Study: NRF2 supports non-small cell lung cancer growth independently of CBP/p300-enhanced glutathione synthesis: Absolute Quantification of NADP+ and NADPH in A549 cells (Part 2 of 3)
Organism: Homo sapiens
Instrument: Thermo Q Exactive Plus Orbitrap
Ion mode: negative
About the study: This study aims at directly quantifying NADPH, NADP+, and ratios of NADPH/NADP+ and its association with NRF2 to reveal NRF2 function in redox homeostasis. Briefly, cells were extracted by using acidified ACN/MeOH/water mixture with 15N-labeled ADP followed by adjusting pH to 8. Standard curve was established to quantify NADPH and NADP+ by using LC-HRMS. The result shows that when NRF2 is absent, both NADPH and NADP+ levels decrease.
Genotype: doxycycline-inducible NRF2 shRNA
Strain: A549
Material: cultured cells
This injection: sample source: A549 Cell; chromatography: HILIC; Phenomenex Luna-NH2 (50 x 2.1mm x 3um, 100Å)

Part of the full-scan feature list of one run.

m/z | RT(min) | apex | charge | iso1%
172.074 | 0.22 | 8.1e4 | - | -
73.030 | 0.25 | 5.7e5 | - | -
105.046 | 0.25 | 2.1e5 | - | -
155.002 | 0.26 | 2.7e5 | - | -
94.981 | 0.27 | 1.0e6 | - | -
76.970 | 0.27 | 3.6e5 | - | -
132.982 | 0.29 | 6.9e5 | - | -
94.981 | 0.30 | 1.1e6 | - | -
73.030 | 0.30 | 6.0e5 | - | -
76.970 | 0.30 | 3.8e5 | - | -
157.054 | 0.30 | 1.1e5 | - | -
135.971 | 0.33 | 1.2e6 | - | -
94.981 | 0.33 | 1.1e6 | - | -
172.082 | 0.34 | 5.3e5 | - | -
157.124 | 0.34 | 1.1e6 | - | -
402.360 | 0.34 | 1.3e5 | - | -
695.313 | 0.35 | 3.2e5 | - | -
132.982 | 0.35 | 7.3e5 | - | -
214.146 | 0.35 | 9.6e4 | - | -
135.971 | 0.36 | 1.3e6 | - | -
99.926 | 0.36 | 2.7e5 | - | -
155.002 | 0.36 | 2.4e5 | - | -
816.577 | 0.36 | 7.6e4 | - | -
116.929 | 0.37 | 5.6e5 | - | -
263.098 | 0.37 | 1.5e5 | - | -
281.108 | 0.38 | 1.1e5 | - | -
492.181 | 0.38 | 7.6e4 | - | -
456.996 | 0.39 | 8.6e5 | - | -
788.475 | 0.39 | 3.8e5 | - | -
696.316 | 0.39 | 1.6e5 | - | -
523.260 | 0.39 | 9.9e4 | - | -
790.560 | 0.39 | 8.6e4 | - | -
554.347 | 0.39 | 5.8e5 | - | -
371.120 | 0.39 | 4.5e5 | 1 | 20
311.100 | 0.39 | 4.2e5 | 1 | 21
582.379 | 0.39 | 2.6e5 | - | -
442.979 | 0.39 | 1.3e5 | - | -
199.007 | 0.39 | 9.0e4 | - | -
220.011 | 0.39 | 8.6e4 | - | -
69.940 | 0.39 | 7.3e4 | - | -
132.982 | 0.40 | 1.1e6 | - | -
99.007 | 0.40 | 8.8e5 | - | -
171.103 | 0.40 | 7.3e4 | - | -
78.966 | 0.40 | 6.5e4 | - | -
436.246 | 0.40 | 1.9e6 | - | -
538.999 | 0.40 | 3.9e5 | - | -
313.079 | 0.40 | 3.0e5 | - | -
580.362 | 0.40 | 2.9e5 | 1 | 47
457.999 | 0.40 | 1.6e5 | - | -
789.479 | 0.40 | 1.3e5 | - | -
540.331 | 0.40 | 7.9e4 | - | -
284.991 | 0.41 | 1.4e6 | - | -
232.925 | 0.41 | 9.4e5 | - | -
125.098 | 0.41 | 6.6e5 | - | -
112.986 | 0.41 | 6.0e5 | - | -
320.162 | 0.41 | 3.2e5 | - | -
214.145 | 0.41 | 2.6e5 | - | -
621.003 | 0.41 | 2.5e5 | - | -
285.065 | 0.41 | 1.9e5 | - | -
142.124 | 0.41 | 1.6e5 | - | -
373.046 | 0.41 | 1.1e5 | - | -
138.988 | 0.41 | 8.8e4 | - | -
524.983 | 0.41 | 8.1e4 | - | -
270.975 | 0.41 | 7.5e4 | - | -
488.238 | 0.41 | 7.8e5 | - | -
283.029 | 0.41 | 4.3e5 | - | -
247.170 | 0.41 | 2.5e5 | - | -
165.041 | 0.41 | 2.4e5 | - | -
205.160 | 0.41 | 1.2e5 | - | -
749.498 | 0.42 | 1.8e6 | 1 | 54
417.251 | 0.42 | 1.7e6 | 1 | 27
809.520 | 0.42 | 1.4e6 | 1 | 56
366.994 | 0.42 | 9.4e5 | 1 | 10
93.563 | 0.42 | 6.5e5 | - | -
486.974 | 0.42 | 5.5e5 | - | -
421.003 | 0.42 | 3.7e5 | - | -
289.178 | 0.42 | 3.1e5 | - | -
338.999 | 0.42 | 2.5e5 | - | -
93.814 | 0.42 | 1.4e5 | - | -
388.260 | 0.42 | 1.4e5 | - | -
526.968 | 0.42 | 9.7e4 | - | -
448.998 | 0.42 | 8.3e5 | - | -
241.039 | 0.42 | 5.4e5 | - | -
297.047 | 0.42 | 4.1e5 | - | -
225.008 | 0.42 | 3.4e5 | - | -
343.170 | 0.42 | 3.2e5 | - | -
376.225 | 0.42 | 3.1e5 | - | -
303.000 | 0.42 | 2.7e5 | - | -
149.010 | 0.42 | 2.6e5 | - | -
365.032 | 0.42 | 2.3e5 | - | -
108.569 | 0.42 | 2.0e5 | - | -
385.002 | 0.42 | 1.7e5 | - | -
168.103 | 0.42 | 1.4e5 | - | -
345.186 | 0.42 | 1.3e5 | - | -
762.092 | 0.42 | 1.3e5 | - | -
99.007 | 0.43 | 1.7e6 | - | -
170.119 | 0.43 | 6.5e5 | - | -
531.000 | 0.43 | 5.0e5 | - | -
358.212 | 0.43 | 3.7e5 | 1 | 25
243.135 | 0.43 | 3.1e5 | - | -
375.269 | 0.43 | 2.6e5 | - | -
485.396 | 0.43 | 2.4e5 | - | -
372.276 | 0.43 | 2.3e5 | - | -
286.974 | 0.43 | 2.1e5 | - | -
200.129 | 0.43 | 1.7e5 | - | -
285.994 | 0.43 | 1.4e5 | - | -
356.281 | 0.43 | 1.0e5 | - | -
497.313 | 0.43 | 1.9e6 | - | -
257.151 | 0.43 | 1.3e6 | 1 | 17
246.981 | 0.43 | 1.2e6 | - | -
449.292 | 0.43 | 1.1e6 | 1 | 23
485.313 | 0.43 | 8.5e5 | - | -
568.978 | 0.43 | 6.3e5 | - | -
559.397 | 0.43 | 5.4e5 | - | -
525.344 | 0.43 | 5.3e5 | 1 | 24
525.308 | 0.43 | 4.3e5 | - | -
461.292 | 0.43 | 4.1e5 | 1 | 34
491.302 | 0.43 | 3.7e5 | - | -
388.157 | 0.43 | 3.6e5 | - | -
447.275 | 0.43 | 3.5e5 | - | -
390.255 | 0.43 | 3.3e5 | - | -
555.319 | 0.43 | 2.5e5 | - | -
554.371 | 0.43 | 2.5e5 | - | -
454.271 | 0.43 | 2.3e5 | - | -
588.388 | 0.43 | 2.3e5 | - | -
445.297 | 0.43 | 2.0e5 | - | -
571.986 | 0.43 | 1.9e5 | - | -
636.964 | 0.43 | 1.4e5 | - | -
115.077 | 0.43 | 9.0e4 | - | -
328.985 | 0.44 | 1.8e6 | - | -
407.281 | 0.44 | 9.5e5 | 1 | 17
419.282 | 0.44 | 9.3e5 | - | -
433.296 | 0.44 | 8.7e5 | - | -
523.328 | 0.44 | 8.6e5 | 1 | 28
650.981 | 0.44 | 7.1e5 | - | -
527.324 | 0.44 | 5.6e5 | - | -
468.287 | 0.44 | 5.5e5 | - | -
537.344 | 0.44 | 5.4e5 | - | -
539.324 | 0.44 | 5.3e5 | - | -
401.267 | 0.44 | 4.8e5 | - | -
467.302 | 0.44 | 4.2e5 | 1 | 30
541.339 | 0.44 | 3.4e5 | - | -
314.969 | 0.44 | 3.0e5 | - | -
463.308 | 0.44 | 2.9e5 | - | -
697.998 | 0.44 | 2.8e5 | - | -
364.239 | 0.44 | 2.7e5 | - | -
388.272 | 0.44 | 2.4e5 | - | -
503.006 | 0.44 | 2.4e5 | - | -
442.271 | 0.44 | 2.1e5 | - | -
555.353 | 0.44 | 1.9e5 | - | -
262.166 | 0.44 | 1.8e5 | - | -
71.028 | 0.44 | 1.5e5 | - | -
567.319 | 0.44 | 1.5e5 | - | -
278.154 | 0.44 | 1.5e5 | - | -
225.062 | 0.44 | 1.5e5 | - | -
566.372 | 0.44 | 1.5e5 | - | -
431.279 | 0.44 | 1.4e5 | - | -
404.266 | 0.44 | 1.4e5 | - | -
450.002 | 0.44 | 1.3e5 | - | -
547.021 | 0.44 | 1.2e5 | - | -
459.313 | 0.44 | 9.4e4 | - | -
509.313 | 0.44 | 5.6e5 | 1 | 28
513.308 | 0.44 | 4.5e5 | - | -
475.307 | 0.44 | 2.7e5 | - | -
126.996 | 0.44 | 2.1e5 | - | -
582.367 | 0.44 | 2.0e5 | - | -
539.360 | 0.44 | 1.7e5 | - | -
565.339 | 0.44 | 1.5e5 | - | -
428.277 | 0.44 | 1.4e5 | - | -
358.946 | 0.44 | 1.3e5 | - | -
496.282 | 0.44 | 1.3e5 | - | -
265.075 | 0.44 | 1.1e5 | - | -
332.004 | 0.44 | 9.6e4 | - | -
276.992 | 0.45 | 1.2e6 | - | -
498.315 | 0.45 | 4.3e5 | - | -
483.298 | 0.45 | 3.2e5 | - | -
61.228 | 0.45 | 3.1e5 | - | -
687.009 | 0.45 | 1.9e5 | - | -
593.332 | 0.45 | 1.4e5 | - | -
99.007 | 0.45 | 1.9e6 | - | -
358.995 | 0.45 | 1.0e6 | 1 | 8
396.972 | 0.45 | 8.2e5 | - | -
389.266 | 0.45 | 5.7e5 | 1 | 28
553.339 | 0.45 | 5.2e5 | - | -
572.249 | 0.45 | 4.8e5 | - | -
470.217 | 0.45 | 2.7e5 | - | -
365.223 | 0.45 | 2.1e5 | - | -
387.251 | 0.45 | 2.1e5 | - | -
565.968 | 0.45 | 2.0e5 | - | -
481.318 | 0.45 | 1.9e5 | - | -
561.982 | 0.45 | 1.8e5 | - | -
256.167 | 0.45 | 1.8e5 | - | -
635.359 | 0.45 | 1.7e5 | - | -
406.249 | 0.45 | 1.7e5 | - | -
666.945 | 0.45 | 1.3e5 | - | -
248.150 | 0.45 | 1.3e5 | - | -
356.186 | 0.45 | 1.2e5 | - | -
383.256 | 0.45 | 1.1e5 | - | -
230.140 | 0.46 | 5.0e5 | - | -
405.261 | 0.46 | 1.9e5 | - | -
